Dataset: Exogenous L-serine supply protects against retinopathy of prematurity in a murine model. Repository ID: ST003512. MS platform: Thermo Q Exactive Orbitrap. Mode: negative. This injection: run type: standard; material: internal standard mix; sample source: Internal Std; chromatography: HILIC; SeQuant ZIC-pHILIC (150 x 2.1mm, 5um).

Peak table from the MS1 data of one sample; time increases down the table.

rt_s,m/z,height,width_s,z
8,330.9986,3.5e4,5,-
9,163.1113,2.8e4,14,-
9,72.0078,2.7e4,9,-
10,174.9532,3.4e4,43,-
10,499.1480,2.8e4,30,-
10,96.9835,2.0e4,23,-
10,212.8333,1.8e4,76,-
10,195.9044,1.7e4,26,-
10,208.9331,1.5e4,11,-
10,256.9598,1.3e4,14,-
10,210.9123,1.1e4,14,-
12,310.9008,2.6e4,38,-
12,513.1636,2.1e4,36,-
12,117.9272,1.7e4,25,-
12,137.0261,1.2e4,10,-
12,221.0293,1.0e4,14,-
12,272.8820,9.7e3,10,-
12,159.0080,7.3e3,7,-
12,197.9925,7.2e3,6,-
14,82.9529,1.5e4,38,-
14,233.9229,1.3e4,42,-
14,471.1168,1.2e4,13,-
14,203.8331,1.2e4,9,-
14,293.8900,1.0e4,9,-
14,235.1691,9.2e3,7,-
14,254.9054,6.9e3,6,-
14,156.9536,6.8e3,9,-
16,94.9961,2.4e4,44,-
16,176.9278,1.1e4,13,-
16,134.9716,1.0e4,15,-
16,293.1782,9.7e3,11,-
19,94.9625,2.6e4,25,-
19,251.9939,1.1e4,15,-
19,141.0290,1.0e4,17,-
20,161.0534,1.1e4,28,-
20,124.9978,1.1e4,8,-
20,204.0513,1.0e4,25,-
20,115.5766,9.4e3,21,-
22,162.0851,1.3e4,14,-
22,124.0138,1.1e4,11,-
22,180.0400,1.0e4,16,-
23,92.0129,1.2e4,10,-
23,217.8345,1.2e4,15,-
24,151.0691,2.8e4,12,-
24,226.1084,2.7e4,130,-
24,191.0752,2.1e4,7,-
24,245.1143,1.8e4,11,-
24,126.0658,1.7e4,12,-
24,83.0374,1.6e4,32,-
24,120.0315,1.4e4,33,-
24,107.0601,1.4e4,14,-
24,109.0600,1.3e4,20,-
24,132.0301,1.3e4,21,-
24,127.8958,1.2e4,25,-
24,168.0400,1.1e4,16,-
24,91.0446,1.0e4,21,-
24,279.6687,8.7e3,27,-
24,115.5770,8.5e3,8,-
26,132.0188,2.8e4,19,-
26,227.0673,2.4e4,12,-
26,108.0440,2.1e4,15,-
26,233.9833,2.0e4,63,-
26,188.0644,1.8e4,140,-
26,281.1143,1.3e4,10,-
26,231.0874,1.3e4,9,-
26,215.0561,1.2e4,16,-
26,294.1098,1.2e4,15,-
26,166.0970,1.2e4,15,-
26,280.0941,1.2e4,20,-
26,171.0297,1.0e4,12,-
26,91.0130,1.0e4,12,-
26,271.1301,9.5e3,12,-
26,201.0403,8.2e3,11,-
26,209.0567,7.8e3,9,-
27,256.1192,1.4e4,11,-
27,165.0653,1.1e4,13,-
27,186.0851,1.0e4,15,-
27,97.0506,9.6e3,7,-
28,172.0864,1.3e4,9,-
28,209.0817,1.0e4,11,-
30,134.0465,3.4e4,9,-
31,217.1080,1.4e4,24,-
31,69.9169,1.3e4,27,-
31,112.9841,1.2e4,14,-
31,256.9597,9.8e3,8,-
32,162.0531,1.2e4,16,-
32,273.1093,1.2e4,11,-
34,176.9278,1.1e4,17,-
35,327.1895,1.4e4,12,-
35,135.9436,1.3e4,5,-
35,217.8345,1.3e4,14,-
35,134.8646,9.4e3,9,-
35,297.2424,7.5e3,8,-
38,162.0406,1.4e4,28,-
38,125.0535,1.3e4,13,-
38,242.1146,1.2e4,12,-
39,96.9835,1.8e4,10,-
39,107.0601,1.7e4,81,-
39,221.9048,1.7e4,37,-
39,139.0055,1.6e4,35,-
